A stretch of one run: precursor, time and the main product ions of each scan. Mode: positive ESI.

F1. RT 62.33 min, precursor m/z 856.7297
- strong, 50-100%: 797.607 / 184.130 / 813.716 / 780.828
- medium, 10-50%: 798.843 / 769.663 / 838.930 / 715.757 / 673.799 / 770.726 / 838.243 / 822.173
- weak, 0-10%: 826.011 / 671.744 / 794.815 / 722.655 / 796.784 / 829.079 / 787.832 / 793.803 / 593.212 / 544.698 / 675.879 / 733.654 / 649.779 / 784.435 / 821.224 / 822.967 / 493.182 / 636.807 / 802.989 / 767.744 / 774.392 / 587.803 / 727.808 / 814.630

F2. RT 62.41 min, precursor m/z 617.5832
- strong, 50-100%: 307.279 / 617.582 / 599.634
- medium, 10-50%: 333.308 / 305.215 / 309.363 / 265.262 / 289.260
- weak, 0-10%: 293.304 / 279.317 / 581.752 / 327.366 / 351.307 / 287.253 / 310.378 / 311.338 / 600.643 / 379.333 / 371.457 / 275.298 / 247.260 / 334.291

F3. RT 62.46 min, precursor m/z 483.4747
- strong, 50-100%: 184.069 / 419.319 / 171.100 / 293.792 / 122.951 / 93.991

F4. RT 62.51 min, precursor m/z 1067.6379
- strong, 50-100%: 899.453 / 955.515 / 843.390
- medium, 10-50%: 787.327 / 1011.580

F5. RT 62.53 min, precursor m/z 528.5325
- strong, 50-100%: 511.484 / 510.499
- medium, 10-50%: 199.195 / 271.045 / 483.249 / 472.852 / 447.403 / 154.948 / 177.153 / 484.515 / 261.227 / 213.103
- weak, 0-10%: 353.433 / 361.199 / 383.175 / 279.276 / 396.475 / 403.098 / 266.165 / 234.194 / 345.223 / 169.100 / 385.426

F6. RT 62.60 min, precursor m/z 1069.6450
- strong, 50-100%: 845.397 / 844.396 / 789.335
- medium, 10-50%: 788.332 / 901.464 / 900.453 / 957.522 / 732.269 / 733.275 / 787.331
- weak, 0-10%: 843.388 / 743.057 / 101.930 / 395.677 / 907.155 / 403.950 / 743.424 / 734.140 / 608.823 / 192.234 / 956.027 / 961.368 / 1062.017 / 294.121

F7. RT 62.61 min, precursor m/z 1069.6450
- strong, 50-100%: 1013.674
- medium, 10-50%: 1012.750 / 957.592
- weak, 0-10%: 956.566

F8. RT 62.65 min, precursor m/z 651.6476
- strong, 50-100%: 594.658
- medium, 10-50%: 634.722 / 593.727 / 633.754
- weak, 0-10%: 341.364 / 342.312

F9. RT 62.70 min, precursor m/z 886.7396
- strong, 50-100%: 264.268
- medium, 10-50%: 630.615 / 252.268 / 618.615 / 282.277 / 648.625
- weak, 0-10%: 384.386 / 184.073 / 393.035 / 855.310 / 559.421 / 631.630

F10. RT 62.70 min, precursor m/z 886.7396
- strong, 50-100%: 850.768
- medium, 10-50%: 851.794 / 810.777 / 528.388 / 868.740
- weak, 0-10%: 868.040 / 560.073 / 854.900 / 832.486 / 724.718 / 755.814 / 768.967 / 489.530 / 502.218 / 745.562 / 520.282

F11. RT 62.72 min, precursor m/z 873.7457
- strong, 50-100%: 184.073
- medium, 10-50%: 185.076 / 186.077
- weak, 0-10%: 124.999

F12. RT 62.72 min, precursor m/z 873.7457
- strong, 50-100%: 184.095 / 855.726
- medium, 10-50%: 608.888 / 186.065 / 467.343 / 185.047 / 466.408 / 607.753 / 683.678 / 771.563 / 636.921 / 769.772 / 515.497 / 864.655 / 561.535 / 429.469 / 514.472
- weak, 0-10%: 645.373 / 856.663 / 786.064 / 537.298 / 392.375 / 732.650 / 493.476 / 506.446 / 521.433 / 507.519 / 450.074

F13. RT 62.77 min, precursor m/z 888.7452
- strong, 50-100%: 812.723
- medium, 10-50%: 811.789 / 650.762
- weak, 0-10%: 830.823 / 668.703 / 649.786

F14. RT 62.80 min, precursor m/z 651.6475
- strong, 50-100%: 633.764
- medium, 10-50%: 634.568 / 621.839
- weak, 0-10%: 632.995 / 349.186 / 267.214 / 265.252 / 183.144 / 237.225 / 385.434 / 221.059 / 213.040 / 277.145 / 281.195 / 199.137

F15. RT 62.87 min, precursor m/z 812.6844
- strong, 50-100%: 632.659
- medium, 10-50%: 650.665 / 631.680 / 630.707 / 649.706
- weak, 0-10%: 634.675 / 648.665 / 620.672 / 633.691

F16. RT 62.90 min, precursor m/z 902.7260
- strong, 50-100%: 885.192 / 885.846 / 844.416 / 883.729
- medium, 10-50%: 845.739 / 651.857 / 787.791 / 846.622 / 804.215 / 811.877 / 843.536 / 828.230 / 634.546 / 661.620 / 509.437 / 840.051 / 429.241

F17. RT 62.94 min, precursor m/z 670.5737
- strong, 50-100%: 652.622 / 268.262 / 634.612
- medium, 10-50%: 250.253 / 286.272 / 408.418 / 630.596 / 285.819 / 139.049 / 243.112 / 321.188 / 134.961 / 112.081 / 185.937 / 178.065 / 123.151 / 125.877

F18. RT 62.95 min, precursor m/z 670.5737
- strong, 50-100%: 652.601
- medium, 10-50%: 625.658 / 607.598 / 653.526 / 634.743
- weak, 0-10%: 610.502 / 385.385 / 614.319 / 283.215

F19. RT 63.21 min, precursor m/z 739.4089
- strong, 50-100%: 365.321
- medium, 10-50%: 722.236 / 347.320 / 339.977
- weak, 0-10%: 483.478 / 482.530

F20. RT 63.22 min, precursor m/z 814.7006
- strong, 50-100%: 796.746
- medium, 10-50%: 673.690 / 771.574 / 629.646
- weak, 0-10%: 797.814 / 184.069 / 634.784 / 716.558 / 633.816 / 691.637

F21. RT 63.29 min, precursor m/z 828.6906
- strong, 50-100%: 810.811 / 772.546 / 769.495
- medium, 10-50%: 770.840 / 705.861 / 646.213 / 687.651 / 802.376 / 351.208 / 731.955 / 298.320 / 773.695 / 546.380 / 516.332 / 320.017
- weak, 0-10%: 809.931 / 820.136 / 648.717 / 433.331

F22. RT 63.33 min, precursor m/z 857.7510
- strong, 50-100%: 184.073
- medium, 10-50%: 207.997 / 673.517
- weak, 0-10%: 104.991 / 537.857 / 848.566 / 348.933 / 231.820 / 456.652 / 395.892 / 567.178 / 209.852

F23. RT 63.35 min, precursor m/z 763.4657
- strong, 50-100%: 184.124 / 623.754
- medium, 10-50%: 667.783 / 708.697 / 748.677 / 368.030 / 718.720 / 692.117 / 608.685 / 633.700 / 626.630 / 526.081 / 602.880 / 553.366 / 384.264 / 367.181 / 537.790 / 264.315 / 631.636 / 523.566 / 396.170
- weak, 0-10%: 584.663 / 539.537 / 746.923

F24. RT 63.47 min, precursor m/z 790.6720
- strong, 50-100%: 605.669
- medium, 10-50%: 747.633 / 649.633 / 184.122 / 748.725 / 772.874 / 653.393 / 651.378
- weak, 0-10%: 703.789 / 560.618 / 373.254 / 606.595 / 452.507 / 524.370 / 185.168 / 667.649 / 520.172 / 509.327 / 602.418 / 527.532 / 552.754

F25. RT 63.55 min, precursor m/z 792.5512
- strong, 50-100%: 612.758 / 614.823
- medium, 10-50%: 630.701
- weak, 0-10%: 614.108 / 612.136 / 762.553 / 651.660 / 702.730 / 366.430 / 775.708 / 600.689

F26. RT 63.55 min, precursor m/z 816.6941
- strong, 50-100%: 816.694
- medium, 10-50%: 184.017 / 798.871 / 631.667
- weak, 0-10%: 185.030 / 773.708 / 718.641 / 799.670 / 629.727 / 662.033 / 675.614 / 758.773 / 487.518 / 504.515 / 772.520 / 483.686 / 630.760 / 637.962 / 794.758 / 674.648 / 753.862

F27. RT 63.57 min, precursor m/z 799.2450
- strong, 50-100%: 618.703 / 616.705 / 265.243
- medium, 10-50%: 617.739 / 636.742 / 264.240 / 266.217 / 634.714 / 635.684 / 615.776
- weak, 0-10%: 620.784 / 547.403 / 267.314 / 619.738 / 268.329 / 614.661 / 605.887 / 780.949 / 637.876

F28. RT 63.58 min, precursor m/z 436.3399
- strong, 50-100%: 98.984
- medium, 10-50%: 149.023
- weak, 0-10%: 324.230 / 237.749 / 239.165 / 406.475 / 109.065 / 109.069

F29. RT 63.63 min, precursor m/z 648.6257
- strong, 50-100%: 648.621 / 630.603
- weak, 0-10%: 264.276 / 618.823 / 247.227 / 282.263 / 338.304 / 631.705 / 592.629 / 483.534

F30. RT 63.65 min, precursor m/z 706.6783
- strong, 50-100%: 184.073
- weak, 0-10%: 580.360 / 264.268 / 454.220 / 409.330 / 624.097

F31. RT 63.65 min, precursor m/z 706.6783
- strong, 50-100%: 648.647 / 580.403 / 630.708
- medium, 10-50%: 689.551 / 183.980 / 565.676 / 688.545 / 601.561 / 579.458 / 409.461 / 661.666 / 407.396
- weak, 0-10%: 670.720 / 671.797 / 581.405 / 392.316 / 454.339 / 184.866 / 563.670 / 611.729 / 646.645 / 643.711 / 623.551 / 383.319 / 307.370 / 625.778 / 634.917 / 674.634 / 507.436 / 266.273 / 452.472 / 451.302 / 441.292 / 558.397

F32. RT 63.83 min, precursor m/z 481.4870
- strong, 50-100%: 426.485 / 427.445
- medium, 10-50%: 406.434 / 425.506
- weak, 0-10%: 389.436 / 405.485 / 388.400

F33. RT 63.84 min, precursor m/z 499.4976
- strong, 50-100%: 394.423 / 158.194 / 443.287 / 199.196
- medium, 10-50%: 123.072 / 391.308

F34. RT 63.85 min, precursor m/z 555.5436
- strong, 50-100%: 519.801 / 387.425 / 313.261 / 445.334
- medium, 10-50%: 411.306 / 425.163 / 237.287 / 499.405 / 415.363

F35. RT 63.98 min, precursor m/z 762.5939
- strong, 50-100%: 183.972
- weak, 0-10%: 184.960 / 719.571 / 621.659

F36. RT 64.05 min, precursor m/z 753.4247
- strong, 50-100%: 695.660 / 694.691 / 744.479
- medium, 10-50%: 736.616 / 735.712 / 709.688 / 711.668 / 571.625 / 726.122 / 629.586 / 367.443 / 666.762 / 311.172 / 235.159 / 451.371 / 549.556 / 393.363 / 672.587 / 377.357
- weak, 0-10%: 737.349 / 295.336 / 216.177 / 515.686 / 655.788

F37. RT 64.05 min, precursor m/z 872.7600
- strong, 50-100%: 184.073
- medium, 10-50%: 634.648 / 185.077
- weak, 0-10%: 186.077

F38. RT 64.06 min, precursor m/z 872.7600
- strong, 50-100%: 872.768
- medium, 10-50%: 854.688 / 598.679 / 184.038 / 836.756
- weak, 0-10%: 814.750 / 810.030 / 504.370 / 812.818 / 631.200 / 813.628 / 827.049 / 749.615 / 652.742 / 506.381 / 618.347 / 828.718 / 850.802 / 184.941 / 549.352 / 771.538 / 839.984 / 590.102 / 588.664 / 837.859 / 429.326 / 856.005 / 597.551 / 677.446 / 311.116 / 452.326 / 480.562 / 785.734 / 466.448 / 599.543 / 534.460

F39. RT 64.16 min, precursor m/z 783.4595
- strong, 50-100%: 184.073
- medium, 10-50%: 146.981 / 185.076
- weak, 0-10%: 124.999 / 264.267

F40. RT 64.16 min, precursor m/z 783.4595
- strong, 50-100%: 724.528
- medium, 10-50%: 183.973 / 723.554 / 740.648 / 603.692 / 600.577 / 621.741
- weak, 0-10%: 642.734 / 739.546 / 185.056 / 602.675 / 620.750 / 725.257 / 766.672

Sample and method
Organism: Mus musculus
Acquired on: LTQ Orbitrap Velos
Time: 1 days
Strain: C57BL/6J
Extract: MPLEx chloroform/methanol, lipid phase
Treatment: West Nile virus E218A mutant
Method: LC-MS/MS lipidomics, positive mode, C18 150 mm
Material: brain cortex
Dataset: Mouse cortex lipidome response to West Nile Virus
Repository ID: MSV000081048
